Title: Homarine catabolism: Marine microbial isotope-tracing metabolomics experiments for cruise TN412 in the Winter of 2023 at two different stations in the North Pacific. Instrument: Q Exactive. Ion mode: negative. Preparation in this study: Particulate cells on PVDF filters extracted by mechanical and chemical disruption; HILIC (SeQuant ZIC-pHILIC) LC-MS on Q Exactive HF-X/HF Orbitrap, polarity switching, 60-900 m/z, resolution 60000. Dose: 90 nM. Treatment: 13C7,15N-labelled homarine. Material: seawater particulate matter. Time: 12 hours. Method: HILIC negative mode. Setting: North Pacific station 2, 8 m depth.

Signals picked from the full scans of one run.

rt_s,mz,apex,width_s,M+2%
785,94.040,5.3e4,14,-
785,204.089,4.1e4,21,-
786,76.987,1.5e5,11,-
786,99.019,1.5e5,21,-
786,84.044,4.1e4,11,-
787,82.029,3.9e5,8,-
787,125.035,1.5e5,30,-
787,179.057,5.6e4,15,-
787,84.027,4.5e4,23,-
788,116.024,1.4e5,8,-
788,137.046,6.7e4,10,-
788,85.040,5.1e4,6,-
788,155.035,4.5e4,33,-
790,415.146,7.0e4,12,-
790,211.912,4.8e4,17,-
791,61.017,2.5e5,14,-
792,171.006,1.0e5,15,-
792,193.073,6.0e4,19,-
792,137.054,4.7e4,10,-
792,132.019,4.7e4,38,-
792,164.065,4.2e4,17,-
793,176.082,4.0e4,18,-
794,61.004,4.6e4,17,-
794,188.954,4.3e4,41,-
795,165.019,8.6e4,11,-
795,211.073,4.5e4,17,-
795,157.011,4.0e4,7,-
797,147.029,1.4e5,15,-
797,212.132,4.3e4,25,-
798,171.138,4.4e4,50,-
800,82.029,3.6e5,21,-
800,61.027,6.9e4,15,-
800,61.036,5.6e4,14,-
800,93.045,4.5e4,16,-
800,205.073,4.2e4,32,-
801,61.017,3.7e5,12,-
801,180.957,1.0e5,94,-
801,323.029,5.3e4,14,-
803,150.958,4.4e4,6,-
804,92.049,1.3e5,207,-
804,100.003,5.2e4,23,-
804,68.024,4.6e4,6,-
805,191.057,6.7e4,23,-
805,93.018,6.6e4,5,-
805,107.037,5.8e4,43,-
805,112.998,5.5e4,24,-
805,178.061,5.4e4,31,-
805,119.035,4.8e4,15,-
806,210.059,1.1e5,27,-
807,214.933,5.5e4,57,-
807,71.013,4.5e4,59,-
808,87.044,3.8e5,219,-
809,61.027,8.9e4,18,-
811,172.976,1.5e5,127,-
811,145.013,1.3e5,10,-
811,120.019,1.2e5,5,-
811,129.091,1.0e5,102,-
811,150.030,9.2e4,7,-
811,148.062,8.5e4,17,-
811,117.020,7.1e4,7,-
811,159.030,6.2e4,8,-
811,193.073,5.8e4,17,-
811,179.057,5.6e4,13,-
811,169.051,5.5e4,37,-
811,237.089,5.4e4,11,-
811,146.054,5.2e4,12,-
811,188.093,4.7e4,14,-
811,157.011,4.5e4,18,-
811,115.014,4.4e4,21,-
811,122.071,4.4e4,35,-
811,151.039,4.3e4,28,-
811,176.057,4.1e4,18,-
812,101.023,1.1e5,14,-
812,238.949,6.8e4,50,-
813,76.990,3.2e5,130,-
813,177.040,8.3e4,12,-
813,95.975,4.3e4,20,-
813,141.001,9.4e4,59,-
815,61.001,3.4e5,9,-
815,169.098,4.8e4,18,-
816,173.977,4.6e4,39,-
818,61.017,2.8e5,9,-
818,214.081,1.7e5,43,-
818,211.912,5.0e4,16,-
818,174.974,4.9e4,56,-
819,75.993,2.9e5,201,-
819,61.004,6.0e4,16,-
819,117.019,4.2e4,9,-
820,133.984,1.5e5,85,-
820,87.019,4.5e4,18,-
820,212.132,4.5e4,50,-
821,150.959,4.7e4,14,-
822,89.023,8.3e4,17,-
824,192.972,1.1e5,96,-
824,280.906,4.0e4,17,-
825,143.107,1.4e5,145,-
825,226.054,1.2e5,93,-
826,117.019,7.6e4,13,-
826,73.016,5.5e4,20,-
826,122.035,4.2e5,12,-
826,124.051,2.7e5,22,-
826,193.073,6.0e4,4,-
826,132.019,5.2e4,24,-
826,176.046,4.5e4,8,-
826,93.018,4.2e4,19,-
826,199.062,4.1e4,10,-
827,208.950,5.6e4,68,-
828,174.940,5.3e4,32,-
830,175.024,2.1e5,10,-
830,283.637,4.6e4,215,-
831,198.956,9.4e4,32,-
832,203.057,4.7e4,11,-
833,214.082,1.2e5,10,-
834,122.035,4.2e5,5,-
834,103.003,1.9e5,8,-
834,159.030,5.3e4,17,-
835,211.912,4.1e4,19,-
837,61.002,1.9e5,11,-
837,115.003,8.5e4,11,-
837,126.030,4.5e4,12,-
837,162.030,4.1e4,15,-
838,156.942,8.1e4,102,-
839,179.056,1.5e5,11,-
839,283.630,4.0e4,23,-
840,117.091,1.0e5,55,-
842,61.017,1.8e5,7,-
842,207.953,4.6e4,18,-
844,61.005,5.5e4,23,-
844,185.046,5.0e4,24,-
845,108.019,3.2e5,10,-
845,108.044,6.0e4,11,-
845,167.057,4.4e4,24,-
845,112.050,4.2e4,7,-
846,124.051,3.6e5,8,-
846,135.055,1.6e5,52,-
846,119.024,1.5e5,17,-
846,178.061,1.2e5,9,-
846,94.040,9.2e4,7,-
846,226.073,6.4e4,7,-
846,237.089,6.1e4,23,-
846,141.066,5.6e4,37,-
846,230.068,5.3e4,9,-
846,242.104,5.0e4,10,-
846,126.030,4.5e4,21,-
848,87.019,5.9e4,29,-
849,96.044,4.4e4,21,-
850,134.981,1.8e5,128,-
850,191.975,1.0e5,109,-
850,115.050,5.5e4,22,-
850,229.084,5.0e4,25,-
850,146.046,4.9e4,7,-
850,174.940,4.9e4,42,-
850,93.028,4.9e4,37,-
851,151.062,1.0e5,10,-
851,249.970,8.4e4,24,-
851,79.029,9.4e4,13,-
851,218.105,5.9e4,15,-
851,108.032,5.0e4,21,-
852,93.020,4.2e4,12,-
853,182.047,5.0e4,30,-
853,203.057,4.8e4,30,-
853,224.094,4.7e4,11,-
853,146.024,4.0e4,7,-
853,139.061,4.0e4,8,-
854,140.965,1.9e5,136,-
854,61.115,1.6e5,51,-
854,222.930,5.0e4,6,-
855,107.043,3.9e5,22,-
855,61.036,7.2e4,31,-
855,122.071,6.8e4,55,-
855,131.043,5.5e4,48,-
855,164.057,5.1e4,23,-
855,178.073,4.0e4,8,-
856,119.024,2.1e5,47,-
856,173.046,1.7e5,31,-
856,137.046,1.0e5,19,-
856,121.059,6.8e4,33,-
856,61.006,6.7e4,7,-
856,164.065,5.7e4,21,-
856,125.071,5.0e4,52,-
856,197.083,4.6e4,7,-
856,226.074,4.4e4,6,-
856,212.018,4.1e4,6,-
857,218.068,4.3e4,9,-
858,61.017,2.1e5,15,-
858,272.924,6.1e4,65,-
858,157.011,4.1e4,6,-
859,79.029,1.3e5,39,-
859,151.050,9.3e4,54,-
859,189.041,5.5e4,15,-
859,132.039,5.0e4,24,-
859,188.954,4.7e4,65,-
859,134.054,4.5e4,28,-
859,64.005,4.4e4,8,-
859,118.004,4.3e4,22,-
859,220.084,4.0e4,25,-
860,158.046,1.1e5,24,-
860,61.027,8.3e4,30,-
860,241.012,5.7e4,5,-
860,128.034,4.3e4,35,-
861,186.078,2.9e5,56,-
861,161.046,2.3e5,52,-
861,127.050,1.1e5,20,-
861,165.077,1.0e5,55,-
861,205.073,7.7e4,8,-
861,241.084,6.5e4,23,-
861,141.030,5.3e4,8,-
861,192.077,4.9e4,9,-
861,227.105,4.5e4,5,-
861,112.051,4.4e4,7,-
861,149.082,4.4e4,29,-
862,124.051,3.7e5,19,-
862,110.043,1.4e5,33,-
862,200.057,7.8e4,52,-
862,93.045,7.8e4,25,-
862,261.913,4.8e4,6,-
862,146.046,4.4e4,17,-
862,187.073,4.0e4,11,-
863,61.001,3.8e5,18,-
863,256.947,9.1e4,52,-
864,117.045,9.5e4,22,-
864,172.051,6.7e4,47,-
864,229.084,5.6e4,9,-
864,144.019,5.0e4,16,-
864,224.094,4.9e4,6,-
864,92.013,4.4e4,22,-
864,218.105,4.3e4,6,-
864,198.078,1.8e5,53,-
864,210.078,1.0e5,41,-
864,213.089,8.1e4,7,-
864,158.035,7.8e4,45,-
864,160.070,4.6e4,20,-
865,61.017,3.6e5,15,-
865,76.990,3.4e5,69,-
865,174.067,1.4e5,22,-
865,191.093,8.5e4,38,-
865,119.035,6.5e4,40,-
865,239.105,6.4e4,24,-
865,129.045,5.2e4,10,-
865,255.100,4.7e4,24,-
866,190.974,2.3e5,120,-
867,201.089,4.8e4,20,-
869,61.004,5.3e4,12,-
869,158.055,4.5e4,15,-
870,133.040,1.8e5,32,-
870,164.046,1.3e5,52,-
870,108.039,1.2e5,52,-
870,200.094,1.2e5,51,-
870,97.003,7.4e4,18,-
870,137.054,6.3e4,56,-
870,123.067,4.9e4,28,-
870,100.998,4.8e4,14,-
870,207.953,4.7e4,8,-
870,109.941,4.4e4,12,-
871,152.046,1.6e5,53,-
872,160.051,2.2e5,54,-
872,133.059,1.3e5,32,-
872,213.089,9.7e4,23,-
872,204.089,8.4e4,60,-
872,219.088,5.3e4,8,-
875,214.080,9.8e4,17,-
875,61.027,7.8e4,24,-
875,84.044,6.6e4,37,-
875,148.112,4.2e4,17,-
876,148.961,2.4e5,130,-
876,155.036,8.1e4,47,-
877,124.051,4.0e5,29,-
877,121.040,3.3e5,55,-
877,116.927,1.8e5,38,-
877,114.019,1.3e5,54,-
877,104.024,1.3e5,27,-
877,110.024,9.5e4,51,-
877,162.078,8.8e4,51,-
877,115.014,7.4e4,31,-
877,93.028,5.7e4,27,-
877,153.030,4.9e4,21,-
877,171.138,4.8e4,4,-
878,111.055,3.2e5,54,-
878,138.066,2.9e5,53,-
878,172.062,2.0e5,52,-
878,137.035,1.8e5,53,-
878,111.019,1.7e5,44,-
878,84.019,1.6e5,11,-
878,110.043,1.5e5,11,-
878,190.073,1.5e5,51,-
878,140.045,1.4e5,6,-
878,161.082,1.3e5,51,-
878,98.035,1.1e5,21,-
878,147.030,9.9e4,41,-
878,72.008,8.6e4,24,-
878,158.072,8.5e4,54,-
878,196.062,8.2e4,52,-
878,84.027,8.2e4,53,-
878,96.044,4.9e4,7,-
878,137.071,4.9e4,15,-
878,240.089,4.8e4,9,-
878,167.057,4.6e4,31,-
878,215.093,4.1e4,16,-
878,96.056,2.4e5,53,-
878,120.019,1.5e5,21,-
878,132.039,5.1e4,17,-
878,108.044,4.9e4,29,-
878,185.046,4.0e4,8,-
879,207.953,4.8e4,15,-
879,188.954,4.1e4,11,-
880,237.124,4.1e4,23,-
881,84.008,1.1e5,55,-
881,71.013,5.7e4,28,-
881,129.030,5.3e4,49,-
882,116.024,2.9e5,16,-
882,173.083,2.0e5,52,-
882,108.056,1.7e5,20,-
882,139.050,1.4e5,15,-
882,135.067,1.2e5,21,-
882,123.019,1.1e5,52,-
882,193.073,9.6e4,57,-
882,191.057,8.9e4,51,-
882,165.041,6.6e4,28,-
882,123.030,6.2e4,5,-
882,232.084,5.1e4,14,-
882,238.949,4.5e4,15,-
883,98.024,2.2e5,52,-
883,150.959,4.2e4,12,-
884,101.060,1.6e5,23,-
884,115.029,1.1e5,13,-
884,176.046,7.9e4,29,-
884,199.062,7.0e4,24,-
884,208.950,6.2e4,9,-
884,170.046,5.9e4,33,-
884,93.019,4.7e4,17,-
884,172.070,4.6e4,43,-
884,146.046,4.2e4,11,-
885,100.003,5.9e4,62,-
886,119.060,1.5e5,53,-
886,188.057,1.1e5,47,-
886,142.040,9.7e4,52,-
886,203.093,9.5e4,19,-
886,132.019,7.9e4,38,-
886,207.088,5.1e4,32,-
886,176.065,4.3e4,10,-
887,206.952,1.4e5,111,-
887,212.132,4.5e4,20,-
887,185.046,4.1e4,7,-
888,95.060,7.2e4,13,-
888,252.100,4.3e4,9,-
889,75.993,2.7e5,14,-
889,216.089,1.5e5,53,-
889,230.105,6.3e4,35,-
890,133.984,1.5e5,43,-
890,113.034,1.4e5,7,-
890,169.051,1.0e5,54,-
890,243.100,6.8e4,40,-
890,199.073,6.8e4,27,-
890,237.089,6.6e4,11,-
890,96.044,5.9e4,11,-
890,229.084,5.3e4,20,-
890,246.100,4.2e4,7,-
891,154.061,7.2e4,7,-
892,135.944,1.5e5,142,-
892,184.062,1.3e5,15,-
892,112.039,8.2e4,31,-
892,168.041,4.4e4,20,-
892,119.043,4.4e4,11,-
893,175.062,4.1e5,55,-
893,149.046,3.0e5,55,-
893,144.056,2.5e5,54,-
893,133.040,2.3e5,20,-
893,96.008,1.4e5,21,-
893,100.039,1.2e5,51,-
893,225.089,1.1e5,14,-
893,164.082,1.1e5,14,-
893,146.054,1.0e5,22,-
893,148.062,8.2e4,20,-
893,176.082,8.0e4,52,-
893,188.093,7.8e4,7,-
893,72.992,6.8e4,8,-
894,150.030,1.4e5,52,-
895,97.040,2.9e5,56,-
896,93.033,3.8e5,193,-
896,138.937,3.2e5,5,-
898,61.001,3.8e5,5,-
899,87.044,4.1e5,6,-
899,232.874,4.1e5,18,-
900,96.888,4.1e5,15,-
900,125.035,3.4e5,7,-
900,73.028,3.2e5,195,-
903,135.944,2.9e5,10,-
905,218.893,4.1e5,24,-
905,226.941,3.9e5,9,-
906,100.959,3.5e5,19,-
907,61.017,3.6e5,5,-
909,174.937,3.7e5,20,-
909,138.937,3.7e5,21,-
910,98.023,3.0e5,18,-
911,97.029,2.3e5,8,-
912,103.998,2.8e5,16,-
913,314.875,2.5e5,8,-
915,87.044,3.6e5,133,-
915,101.060,2.5e5,40,-
915,76.003,2.3e5,5,-
